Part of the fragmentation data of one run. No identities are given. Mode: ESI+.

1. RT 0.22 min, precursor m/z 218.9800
x = [84.081, 84.960, 98.978, 116.988, 134.999, 144.983, 153.009, 162.994, 172.978, 182.962, 190.989, 191.990, 200.973, 201.974, 218.984]
I = [1, 3, 1, 1, 3, 1, 1, 4, 4, 1, 22, 3, 17, 2, 100]

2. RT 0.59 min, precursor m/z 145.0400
x = [74.060, 84.960, 97.008, 98.097, 100.022, 100.112, 113.029, 121.966, 122.019, 126.037]
I = [3, 17, 6, 3, 2, 3, 5, 3, 100, 2]

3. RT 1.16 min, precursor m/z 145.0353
x = [84.960, 97.008, 122.019]
I = [24, 10, 100]

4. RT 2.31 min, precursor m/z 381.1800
x = [63.981, 98.071, 199.054, 215.776, 217.065, 264.054, 285.089, 381.185]
I = [5, 4, 7, 5, 21, 6, 5, 100]

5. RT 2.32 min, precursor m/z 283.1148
x = [84.081, 89.060, 146.060, 188.070, 283.116]
I = [10, 8, 30, 39, 100]

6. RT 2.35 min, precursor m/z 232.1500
x = [65.034, 81.070, 100.976, 121.945, 168.138, 169.143, 173.133, 186.149, 204.935]
I = [3, 5, 3, 3, 100, 5, 7, 74, 4]

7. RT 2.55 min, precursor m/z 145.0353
x = [84.960, 97.008, 117.070, 121.966, 122.019]
I = [15, 6, 3, 5, 100]

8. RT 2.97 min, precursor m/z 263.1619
x = [61.029, 70.065, 87.034, 94.855, 107.049, 112.013, 120.081, 126.131, 133.065, 149.096, 263.161]
I = [3, 3, 3, 2, 3, 3, 4, 3, 3, 4, 100]

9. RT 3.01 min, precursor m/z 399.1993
x = [53.046, 84.081, 215.087, 228.063, 259.081, 344.942, 399.197]
I = [7, 10, 11, 18, 79, 9, 100]

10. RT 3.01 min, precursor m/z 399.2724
x = [228.063, 259.081, 287.013, 367.256, 399.273]
I = [6, 18, 3, 2, 100]

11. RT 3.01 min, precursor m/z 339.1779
x = [66.922, 74.987, 84.081, 88.076, 103.922, 339.177]
I = [6, 7, 11, 7, 7, 100]

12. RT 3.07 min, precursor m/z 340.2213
x = [56.071, 84.081, 209.062, 253.188, 275.178, 310.209, 323.158, 331.908, 340.221]
I = [2, 3, 2, 15, 2, 9, 2, 2, 100]

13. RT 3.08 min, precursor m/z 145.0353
x = [84.960, 97.008, 102.970, 104.009, 117.070, 121.966, 122.019]
I = [13, 8, 3, 3, 5, 4, 100]

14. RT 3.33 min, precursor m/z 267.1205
x = [61.941, 65.983, 84.082, 93.914, 225.091, 267.123]
I = [6, 6, 9, 7, 12, 100]

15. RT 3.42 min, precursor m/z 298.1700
x = [51.076, 55.025, 70.066, 159.118, 172.996, 244.890, 251.098, 269.108, 270.112, 279.093, 284.903, 298.172]
I = [14, 15, 14, 21, 16, 18, 33, 100, 21, 20, 18, 85]

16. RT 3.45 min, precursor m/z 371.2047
x = [77.006, 89.075, 206.201, 241.853, 316.998, 353.249, 371.204]
I = [8, 9, 9, 12, 11, 11, 100]

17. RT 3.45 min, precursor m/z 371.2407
x = [59.985, 126.151, 302.679, 317.778, 371.241]
I = [1, 1, 1, 1, 100]

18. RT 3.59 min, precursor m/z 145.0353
x = [78.997, 84.960, 97.008, 104.009, 105.070, 117.070, 121.966, 122.019]
I = [2, 10, 8, 3, 3, 4, 6, 100]

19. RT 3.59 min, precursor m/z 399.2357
x = [61.062, 66.973, 82.084, 160.003, 274.107, 298.259, 313.696, 320.333, 381.261, 399.235]
I = [2, 2, 2, 3, 3, 3, 3, 3, 11, 100]

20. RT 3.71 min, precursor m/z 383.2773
x = [55.975, 61.915, 69.035, 172.831, 186.068, 265.923, 273.159, 301.155, 306.334, 383.278]
I = [3, 3, 3, 3, 3, 3, 6, 82, 3, 100]

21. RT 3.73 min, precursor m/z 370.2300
x = [60.950, 62.078, 146.929, 214.808, 246.987, 367.877, 370.228]
I = [2, 2, 2, 2, 3, 2, 100]

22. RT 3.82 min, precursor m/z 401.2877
x = [60.977, 85.100, 87.861, 97.116, 401.288]
I = [2, 2, 2, 2, 100]

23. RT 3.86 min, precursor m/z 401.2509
x = [60.051, 79.894, 95.085, 248.977, 336.700, 401.246]
I = [2, 2, 3, 2, 2, 100]

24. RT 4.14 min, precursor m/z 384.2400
x = [56.946, 211.950, 237.023, 249.181, 272.318, 368.325, 384.241]
I = [4, 5, 6, 5, 5, 5, 100]

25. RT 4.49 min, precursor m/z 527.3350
x = [91.072, 313.371, 319.858, 393.206, 402.143, 411.220, 429.231, 447.241, 509.187, 527.340]
I = [4, 5, 6, 8, 4, 41, 20, 9, 5, 100]

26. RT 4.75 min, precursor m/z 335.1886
x = [73.975, 133.945, 158.979, 228.890, 231.819, 232.820, 317.180, 317.212, 335.188]
I = [6, 6, 5, 7, 9, 6, 53, 11, 100]

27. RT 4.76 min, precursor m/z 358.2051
x = [68.025, 79.104, 95.086, 135.118, 261.060, 311.278, 316.669, 317.177, 335.190, 336.192, 353.201]
I = [3, 3, 6, 3, 3, 12, 3, 44, 100, 5, 15]

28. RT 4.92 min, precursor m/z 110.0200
x = [67.055, 72.937, 77.999, 81.070, 87.004, 96.009]
I = [16, 4, 18, 5, 100, 8]

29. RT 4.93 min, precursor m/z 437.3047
x = [81.070, 95.086, 105.070, 107.085, 119.086, 121.101, 133.101, 135.117, 145.101, 147.116, 149.133, 157.102, 159.117, 161.132, 163.148, 171.116, 173.132, 175.147, 185.133, 187.148, 189.164, 199.148, 201.164, 203.143, 204.175, 267.207, 419.295, 437.302]
I = [11, 33, 11, 26, 37, 22, 33, 13, 41, 10, 12, 14, 97, 36, 10, 21, 40, 40, 28, 61, 26, 22, 44, 12, 28, 34, 21, 100]

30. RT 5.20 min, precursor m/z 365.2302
x = [108.856, 119.901, 155.120, 306.130, 365.230]
I = [8, 7, 8, 8, 100]

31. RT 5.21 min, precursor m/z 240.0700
x = [83.086, 90.973, 105.034, 162.018, 225.133]
I = [7, 6, 100, 55, 8]

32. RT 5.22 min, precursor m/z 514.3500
x = [209.007, 389.312, 401.172, 450.272, 467.263, 484.344, 514.354]
I = [3, 3, 3, 18, 4, 4, 100]

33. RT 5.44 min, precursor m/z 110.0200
x = [67.055, 72.937, 77.999, 81.070, 87.004, 90.948, 96.009]
I = [9, 5, 18, 3, 100, 4, 11]

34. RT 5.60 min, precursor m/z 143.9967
x = [60.958, 62.929, 78.997, 79.018, 84.960, 97.008, 102.970, 103.054, 103.956, 116.049, 120.023, 120.965, 121.966, 122.019]
I = [3, 16, 4, 2, 68, 11, 10, 4, 7, 3, 17, 4, 78, 100]

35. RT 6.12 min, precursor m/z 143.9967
x = [60.958, 62.930, 71.952, 84.960, 97.007, 102.970, 103.054, 103.955, 120.023, 120.965, 121.966, 122.019, 128.063]
I = [3, 19, 3, 59, 4, 4, 3, 8, 12, 6, 100, 85, 2]

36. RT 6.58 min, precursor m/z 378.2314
x = [243.091, 319.195, 337.204, 355.217]
I = [19, 37, 100, 41]

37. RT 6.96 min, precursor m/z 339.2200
x = [50.007, 56.965, 267.145, 321.210, 339.220]
I = [3, 5, 4, 66, 100]

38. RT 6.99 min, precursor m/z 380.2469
x = [84.905, 90.866, 171.201, 321.210, 322.213, 338.185, 339.183, 339.221, 340.223, 357.231, 375.243, 380.249]
I = [2, 2, 2, 58, 3, 5, 5, 100, 5, 54, 2, 9]

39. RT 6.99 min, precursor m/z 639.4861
x = [121.873, 200.099, 321.211, 339.220, 340.226, 357.232, 358.235, 559.174, 588.981, 629.709, 639.488]
I = [3, 3, 43, 100, 4, 58, 3, 3, 5, 4, 8]

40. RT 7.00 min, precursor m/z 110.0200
x = [55.055, 67.055, 72.937, 77.999, 87.004, 90.948, 96.009]
I = [2, 8, 5, 20, 100, 2, 9]

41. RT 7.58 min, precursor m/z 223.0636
x = [109.102, 115.878, 194.125, 223.064]
I = [25, 24, 25, 100]

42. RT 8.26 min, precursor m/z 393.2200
x = [108.957, 109.101, 124.896, 307.135, 309.152, 311.166, 329.177, 347.190]
I = [6, 6, 7, 22, 13, 27, 100, 50]

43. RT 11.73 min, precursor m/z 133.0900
x = [64.928, 89.002, 89.060, 98.007, 99.006]
I = [28, 58, 100, 54, 13]

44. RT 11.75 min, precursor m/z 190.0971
x = [66.034, 84.045, 87.892, 107.060, 108.056, 111.840, 125.071, 131.098, 140.116, 147.091, 148.087, 149.072, 149.082, 150.066, 172.087, 173.083, 179.865, 190.096]
I = [5, 15, 2, 31, 10, 2, 26, 2, 2, 3, 26, 6, 12, 3, 15, 5, 3, 100]

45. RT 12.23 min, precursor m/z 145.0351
x = [62.929, 78.997, 84.960, 97.008, 103.955, 104.009, 121.966, 122.019]
I = [5, 3, 12, 8, 3, 4, 26, 100]

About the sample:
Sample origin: Mus musculus
Mass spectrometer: Q Exactive
Preparation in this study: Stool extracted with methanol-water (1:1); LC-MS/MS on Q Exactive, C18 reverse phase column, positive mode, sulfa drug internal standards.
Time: pre sleep deprivation
Material: stool
Strain: C57BL/6N
Latitude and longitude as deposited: 42.06 N, 87.67 W
Extract: methanol-water (1:1)
Sleep: ad libitum
Method: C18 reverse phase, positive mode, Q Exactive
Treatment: BBS (control)
Project: ONR Primary - Stool
MassIVE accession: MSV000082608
